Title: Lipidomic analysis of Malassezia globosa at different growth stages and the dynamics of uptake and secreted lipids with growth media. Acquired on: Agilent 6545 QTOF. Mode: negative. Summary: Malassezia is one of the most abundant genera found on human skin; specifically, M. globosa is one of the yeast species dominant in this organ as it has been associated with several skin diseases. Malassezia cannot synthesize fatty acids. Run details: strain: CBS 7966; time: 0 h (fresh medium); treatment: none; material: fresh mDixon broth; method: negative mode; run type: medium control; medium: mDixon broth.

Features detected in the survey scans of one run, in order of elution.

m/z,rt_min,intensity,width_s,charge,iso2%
157.013,22.23,1.0e3,14,-,-
414.310,22.25,1.1e3,10,-,-
218.928,22.26,1.2e3,3,-,-
542.321,22.26,1.1e3,21,-,-
415.314,22.27,1.5e3,9,-,-
157.011,22.30,1.3e3,2,-,-
232.014,22.30,1.1e3,5,-,-
142.925,22.32,1.1e3,3,-,-
284.269,22.32,1.5e3,8,-,-
156.014,22.32,1.1e3,8,-,-
234.026,22.35,1.1e3,5,-,-
487.353,22.37,1.8e3,5,-,-
102.005,22.38,1.4e3,7,-,-
415.321,22.39,1.5e3,6,-,-
1607.371,22.39,1.3e3,4,1,-
163.003,22.39,1.2e3,5,-,-
1601.375,22.39,2.1e3,5,-,-
191.016,22.39,1.3e3,3,-,-
1718.367,22.40,2.3e3,5,1,58
1715.368,22.40,1.7e3,6,1,-
297.048,22.40,1.7e3,6,-,-
371.067,22.40,1.2e3,5,-,-
1717.367,22.42,2.4e3,5,-,-
415.314,22.42,1.9e3,5,-,-
190.019,22.43,1.4e3,6,-,-
157.016,22.43,1.1e3,6,-,-
490.318,22.44,1.1e3,19,1,-
309.174,22.47,1.3e3,2,-,-
415.319,22.48,1.6e3,6,-,-
501.308,22.49,1.3e3,14,-,-
186.956,22.49,1.2e3,5,-,-
485.316,22.50,3.3e3,26,-,-
755.626,22.51,2.1e3,12,-,-
557.370,22.51,1.1e3,41,1,-
514.326,22.52,3.1e3,20,-,-
429.304,22.52,1.5e3,11,-,-
825.631,22.53,1.3e3,13,-,-
415.315,22.55,1.8e3,8,-,-
143.901,22.56,2.0e3,13,-,-
118.997,22.56,1.3e3,5,-,-
381.233,22.56,1.3e3,7,-,-
490.313,22.57,1.2e3,4,-,-
146.012,22.57,1.2e3,8,-,-
265.148,22.58,1.3e3,7,-,-
326.189,22.58,1.2e3,29,-,-
559.321,22.58,1.1e3,6,-,-
531.318,22.59,2.1e3,25,-,-
462.314,22.59,1.8e3,9,-,-
139.007,22.62,1.4e3,3,-,-
216.016,22.65,1.2e3,5,-,-
1727.210,22.67,1.7e3,8,-,-
567.381,22.67,1.1e3,5,-,-
114.005,22.67,1.1e3,7,-,-
1280.103,22.67,2.0e3,8,-,-
255.235,22.67,1.1e3,2,-,-
157.010,22.67,1.1e3,3,-,-
205.013,22.68,1.9e3,13,-,-
399.313,22.68,1.5e3,8,-,-
1218.136,22.68,1.3e3,9,1,-
1906.111,22.68,1.2e3,9,1,64
201.055,22.68,1.2e3,8,-,-
247.061,22.68,1.1e3,10,-,-
1722.215,22.68,2.7e3,8,1,-
186.007,22.68,2.5e3,11,-,-
1502.157,22.68,2.5e3,8,1,46
453.290,22.68,2.1e3,9,1,-
149.010,22.68,1.9e3,2,-,-
502.364,22.68,1.6e3,6,-,-
272.985,22.68,1.5e3,2,-,-
1601.375,22.68,1.5e3,5,1,-
1217.135,22.68,1.1e3,8,-,-
1725.213,22.69,3.0e3,8,1,-
659.401,22.69,2.3e3,6,1,-
500.365,22.69,2.1e3,8,-,-
1277.103,22.69,2.0e3,9,-,-
1834.487,22.69,1.5e3,4,1,100
371.067,22.69,1.4e3,7,-,-
1559.124,22.69,1.4e3,6,1,-
304.051,22.69,1.2e3,6,-,-
1819.437,22.69,2.8e3,4,1,-
145.049,22.69,2.7e3,8,-,-
763.602,22.69,2.5e3,7,-,-
105.017,22.69,2.4e3,10,-,-
444.323,22.69,1.5e3,4,-,-
289.058,22.69,1.3e3,3,-,-
566.382,22.70,2.4e3,7,-,-
1903.113,22.70,1.7e3,9,1,-
313.219,22.70,1.6e3,7,-,-
1721.214,22.70,1.6e3,8,-,-
1281.100,22.70,1.5e3,8,-,-
713.623,22.70,1.5e3,5,1,-
428.272,22.70,2.7e3,7,-,-
1278.103,22.70,2.7e3,7,-,-
1499.159,22.70,2.0e3,5,1,-
529.465,22.70,1.7e3,5,1,-
104.021,22.70,1.5e3,5,-,-
260.008,22.70,1.5e3,9,-,-
1833.489,22.70,1.3e3,4,-,-
1442.190,22.70,1.1e3,9,-,-
430.304,22.70,1.1e3,6,-,-
510.320,22.70,1.1e3,6,-,-
1724.213,22.71,3.3e3,8,-,-
297.048,22.71,2.8e3,6,1,-
187.004,22.71,2.7e3,14,-,-
1561.124,22.71,2.2e3,7,1,-
1841.146,22.71,1.6e3,7,1,-
305.048,22.71,1.5e3,2,-,-
275.056,22.71,1.4e3,8,-,-
156.014,22.71,1.3e3,3,-,-
764.602,22.71,1.3e3,5,-,-
144.052,22.71,1.2e3,12,-,-
1564.122,22.71,1.1e3,7,-,-
191.000,22.71,2.1e3,7,-,-
418.326,22.71,1.9e3,10,-,-
1905.112,22.71,1.9e3,10,-,-
471.380,22.71,1.6e3,3,-,-
202.999,22.71,1.3e3,13,-,-
129.021,22.71,1.2e3,7,-,-
1788.177,22.71,1.1e3,9,1,-
414.328,22.71,1.1e3,8,-,-
1843.148,22.72,3.3e3,9,1,-
1782.182,22.72,3.1e3,8,1,-
133.009,22.72,2.2e3,3,-,-
115.001,22.72,2.2e3,6,-,-
113.003,22.72,1.7e3,12,-,-
607.460,22.72,1.2e3,9,-,-
132.867,22.72,1.1e3,3,-,-
1279.102,22.73,2.5e3,9,-,-
509.318,22.73,2.1e3,6,-,-
527.449,22.73,2.0e3,7,1,-
202.002,22.73,1.4e3,8,-,-
233.009,22.73,2.8e3,10,-,-
472.316,22.73,2.3e3,12,-,-
413.309,22.73,2.1e3,10,-,-
205.053,22.73,1.5e3,16,-,-
1781.180,22.74,2.1e3,8,-,-
431.301,22.74,1.7e3,6,-,-
203.016,22.74,1.3e3,20,-,-
416.325,22.74,2.0e3,11,-,-
265.052,22.74,1.4e3,6,-,-
996.881,22.75,1.7e3,5,-,-
132.013,22.75,1.4e3,4,-,-
414.311,22.75,1.3e3,10,-,-
232.012,22.75,1.9e3,11,-,-
274.060,22.75,1.4e3,9,-,-
261.004,22.76,1.6e3,9,-,-
204.017,22.76,1.5e3,8,-,-
461.329,22.77,1.8e3,12,-,-
157.013,22.77,1.3e3,20,-,-
559.313,22.78,1.1e3,5,-,-
995.879,22.78,1.3e3,7,-,-
487.362,22.79,1.8e3,11,-,-
458.317,22.81,2.0e3,2,-,-
769.622,22.81,1.3e3,7,-,-
559.323,22.82,1.1e3,2,-,-
982.989,22.90,1.3e3,24,-,-
559.315,22.90,1.2e3,6,-,-
1792.387,22.93,2.2e3,6,1,65
116.920,22.93,1.4e3,6,-,-
371.067,22.93,1.1e3,7,-,-
1675.393,22.94,2.0e3,6,1,-
530.320,22.94,1.4e3,4,-,-
1789.389,22.94,1.7e3,4,1,-
297.048,22.95,1.7e3,5,-,-
157.012,22.97,1.1e3,7,-,-
824.629,22.98,1.1e3,3,-,-
248.961,22.98,1.1e3,15,-,-
143.901,23.00,2.2e3,9,-,-
134.865,23.01,1.1e3,34,-,-
265.148,23.03,1.3e3,2,-,-
313.080,23.05,2.2e3,3,1,-
239.060,23.06,2.6e3,6,1,-
165.041,23.06,2.2e3,7,-,-
516.324,23.06,1.8e3,20,-,-
461.330,23.10,1.4e3,9,-,-
161.003,23.14,1.3e3,4,-,-
514.325,23.15,2.9e3,24,-,-
531.318,23.15,1.9e3,23,-,-
149.004,23.15,1.3e3,3,-,-
1893.452,23.16,1.1e3,4,1,-
175.003,23.16,1.9e3,3,-,-
825.630,23.17,1.6e3,11,-,-
532.319,23.20,1.1e3,24,-,-
558.317,23.20,1.1e3,8,-,-
340.205,23.21,1.3e3,2,-,-
165.041,23.24,3.0e3,9,-,-
203.017,23.24,1.3e3,5,-,-
1781.181,23.24,1.3e3,9,-,-
187.003,23.25,3.0e3,10,-,-
1784.180,23.25,2.7e3,10,-,-
413.309,23.25,2.2e3,12,-,-
415.315,23.25,1.9e3,19,-,-
1786.178,23.25,1.6e3,8,-,-
1499.159,23.25,1.1e3,8,1,-
1903.113,23.25,1.5e3,8,-,-
313.219,23.25,1.4e3,5,-,-
430.272,23.26,2.7e3,7,-,-
447.315,23.26,2.6e3,14,-,-
1724.213,23.26,2.1e3,11,1,72
371.067,23.26,2.0e3,6,-,-
274.060,23.26,1.5e3,6,-,-
1680.389,23.26,1.3e3,5,1,-
399.294,23.26,1.2e3,8,-,-
1561.120,23.26,1.1e3,7,-,-
453.291,23.26,2.7e3,10,-,-
659.401,23.26,2.4e3,8,-,-
1175.778,23.26,2.1e3,6,-,-
502.365,23.26,1.5e3,8,-,-
1277.103,23.26,1.5e3,9,-,-
114.005,23.26,1.3e3,4,-,-
448.317,23.26,1.3e3,11,-,-
1841.145,23.26,1.2e3,9,-,-
201.056,23.26,1.2e3,14,-,-
1787.178,23.26,1.1e3,11,1,58
115.002,23.27,2.3e3,11,-,-
186.007,23.27,2.1e3,10,-,-
304.051,23.27,1.9e3,7,-,-
144.052,23.27,1.9e3,5,-,-
205.052,23.27,1.8e3,6,-,-
289.058,23.27,1.7e3,7,-,-
713.623,23.27,1.6e3,4,1,-
607.460,23.27,1.3e3,7,-,-
172.064,23.27,1.3e3,5,-,-
1721.214,23.27,1.2e3,10,-,-
1904.111,23.27,1.1e3,9,1,80
272.984,23.27,1.1e3,8,-,-
145.049,23.27,3.3e3,4,-,-
1785.179,23.27,2.4e3,10,-,-
1280.101,23.27,1.4e3,7,1,-
157.015,23.27,1.4e3,4,-,-
165.001,23.27,1.4e3,5,-,-
510.320,23.27,1.3e3,6,-,-
129.021,23.27,1.1e3,7,-,-
233.009,23.28,2.8e3,10,-,-
313.079,23.28,2.6e3,8,-,-
500.365,23.28,2.6e3,8,-,-
428.272,23.28,2.6e3,6,-,-
1782.180,23.28,2.2e3,9,1,-
509.317,23.28,2.1e3,7,-,-
529.463,23.28,2.0e3,6,-,-
275.056,23.28,1.6e3,8,-,-
1842.148,23.28,1.4e3,9,1,-
1560.126,23.28,1.2e3,8,-,-
371.263,23.28,1.1e3,4,-,-
298.049,23.28,1.1e3,8,-,-
319.100,23.28,1.0e3,5,-,-
530.469,23.29,1.3e3,4,-,-
190.004,23.29,1.3e3,6,-,-
128.001,23.29,1.3e3,13,-,-
277.054,23.29,1.1e3,6,-,-
105.017,23.29,2.8e3,8,-,-
232.013,23.29,2.2e3,11,-,-
1501.157,23.29,1.7e3,8,1,64
431.301,23.29,1.6e3,6,-,-
203.000,23.29,1.4e3,11,-,-
173.061,23.29,1.2e3,9,-,-
414.311,23.29,1.1e3,7,-,-
1727.209,23.29,1.1e3,7,-,-
217.054,23.29,1.1e3,6,-,-
297.048,23.30,2.6e3,8,-,-
416.325,23.30,2.5e3,11,-,-
566.383,23.30,2.4e3,9,-,-
265.052,23.30,2.3e3,4,-,-
1723.213,23.30,2.2e3,11,-,-
1679.391,23.30,1.8e3,6,-,-
264.056,23.30,1.6e3,5,-,-
204.017,23.30,1.4e3,7,-,-
292.055,23.30,1.4e3,3,-,-
763.602,23.30,3.0e3,7,1,-
1844.147,23.30,2.1e3,9,1,-
305.048,23.30,1.7e3,6,-,-
246.065,23.30,1.2e3,4,-,-
527.449,23.31,2.2e3,9,-,-
1278.103,23.31,1.9e3,10,1,-
104.021,23.31,1.6e3,11,-,-
415.311,23.31,2.2e3,2,-,-
1219.136,23.31,1.1e3,9,-,-
261.004,23.32,1.9e3,5,-,-
399.313,23.32,1.5e3,11,-,-
161.005,23.32,1.2e3,7,-,-
1722.215,23.32,1.7e3,10,-,-
260.008,23.32,1.4e3,7,-,-
414.310,23.33,1.5e3,3,-,-
487.364,23.34,2.0e3,8,-,-
132.013,23.34,1.6e3,6,-,-
567.381,23.34,1.3e3,7,-,-
461.329,23.34,2.2e3,11,-,-
415.316,23.35,2.2e3,11,-,-
462.315,23.35,1.5e3,6,-,-
1036.995,23.35,1.1e3,15,-,-
284.268,23.35,1.4e3,7,-,-
769.622,23.36,1.3e3,7,-,-
460.333,23.36,1.1e3,3,-,-
112.007,23.36,1.6e3,4,-,-
248.960,23.40,1.1e3,4,-,-
247.061,23.41,1.2e3,3,-,-
487.367,23.42,1.2e3,5,-,-
165.000,23.44,1.1e3,4,-,-
1863.407,23.44,1.7e3,5,1,-
1749.411,23.45,2.2e3,5,1,-
381.234,23.45,1.2e3,5,-,-
415.309,23.54,2.5e3,8,-,-
530.321,23.55,1.8e3,12,-,-
544.319,23.55,1.1e3,9,-,-
559.314,23.56,1.5e3,7,-,-
531.317,23.57,2.5e3,14,1,-
203.016,23.57,1.1e3,8,-,-
573.309,23.59,1.1e3,16,-,-
514.326,23.61,2.8e3,11,-,-
813.601,23.62,1.1e3,6,-,-
415.313,23.65,2.4e3,8,-,-
175.874,23.65,1.2e3,5,-,-
218.928,23.68,1.2e3,8,-,-
190.019,23.69,1.3e3,4,-,-
593.132,23.69,1.1e3,10,-,-
490.315,23.70,1.3e3,10,-,-
118.996,23.71,1.3e3,5,-,-
501.307,23.71,1.2e3,23,-,-
255.234,23.72,1.5e3,2,-,-
163.003,23.72,1.1e3,7,-,-
102.005,23.74,1.2e3,14,-,-
149.005,23.74,1.2e3,3,-,-
174.007,23.75,1.2e3,4,-,-
458.314,23.77,3.3e3,3,-,-
247.062,23.77,1.2e3,18,-,-
1842.148,23.78,1.1e3,10,-,-
1904.110,23.78,1.1e3,8,-,-
134.894,23.79,2.6e3,6,-,-
203.000,23.79,1.5e3,10,-,-
419.320,23.79,1.1e3,2,-,-
1679.387,23.79,1.0e3,3,1,-
115.001,23.79,3.3e3,2,-,-
1753.409,23.79,1.5e3,7,1,52
261.005,23.79,1.4e3,9,-,-
274.060,23.79,1.4e3,6,-,-
202.019,23.79,1.3e3,8,-,-
207.010,23.79,1.1e3,3,-,-
165.001,23.80,1.7e3,5,-,-
156.014,23.80,1.4e3,3,-,-
1724.211,23.80,1.2e3,9,1,69
187.003,23.80,3.0e3,9,-,-
607.461,23.80,1.8e3,5,1,-
275.057,23.80,1.8e3,11,-,-
1176.781,23.80,1.7e3,5,-,-
289.059,23.80,1.7e3,5,-,-
1843.147,23.80,1.5e3,7,1,-
1782.180,23.80,1.3e3,10,1,105
430.304,23.80,1.3e3,9,-,-
309.174,23.80,1.0e3,3,-,-
529.464,23.81,3.2e3,4,-,-
233.009,23.81,2.4e3,6,-,-
205.014,23.81,2.1e3,9,-,-
186.007,23.81,2.1e3,6,-,-
428.272,23.81,1.8e3,7,-,-
264.056,23.81,1.8e3,5,-,-
1752.411,23.81,1.7e3,7,-,-
149.010,23.81,1.7e3,4,-,-
224.029,23.81,1.6e3,8,-,-
313.218,23.81,1.6e3,4,-,-
217.053,23.81,1.5e3,3,-,-
1278.102,23.81,1.2e3,12,-,-
318.104,23.81,1.5e3,4,-,-
319.100,23.81,1.4e3,3,-,-
1723.212,23.81,1.3e3,12,-,-
202.002,23.81,1.1e3,6,-,-
231.016,23.81,1.1e3,4,-,-
105.017,23.82,3.2e3,6,-,-
305.048,23.82,2.2e3,4,-,-
304.052,23.82,1.9e3,5,-,-
201.056,23.82,1.8e3,4,-,-
265.052,23.82,1.7e3,8,-,-
431.301,23.82,1.3e3,10,-,-
260.008,23.82,1.2e3,3,-,-
114.005,23.82,1.2e3,8,-,-
299.202,23.82,1.1e3,7,-,-
205.052,23.82,3.1e3,7,-,-
509.317,23.82,2.3e3,7,1,-
204.017,23.82,1.7e3,8,-,-
272.984,23.82,1.5e3,4,-,-
173.061,23.82,1.4e3,6,-,-
383.318,23.82,1.2e3,4,-,-
1845.146,23.82,1.2e3,7,-,-
200.060,23.82,1.1e3,8,-,-
557.350,23.82,1.1e3,5,-,-
144.052,23.83,2.0e3,5,-,-
191.016,23.83,1.3e3,10,-,-
1786.177,23.83,1.2e3,8,-,-
456.303,23.83,3.2e3,7,-,-
104.021,23.83,2.0e3,3,-,-
232.013,23.83,1.9e3,13,-,-
713.622,23.83,1.7e3,7,-,-
242.177,23.83,1.3e3,6,-,-
276.058,23.83,1.2e3,6,-,-
529.321,23.83,1.1e3,11,-,-
487.363,23.84,1.9e3,18,-,-
418.325,23.85,2.1e3,10,-,-
1937.426,23.86,2.5e3,4,-,-
527.449,23.86,2.0e3,12,1,-
415.324,23.86,2.0e3,9,-,-
1279.103,23.86,1.5e3,8,-,-
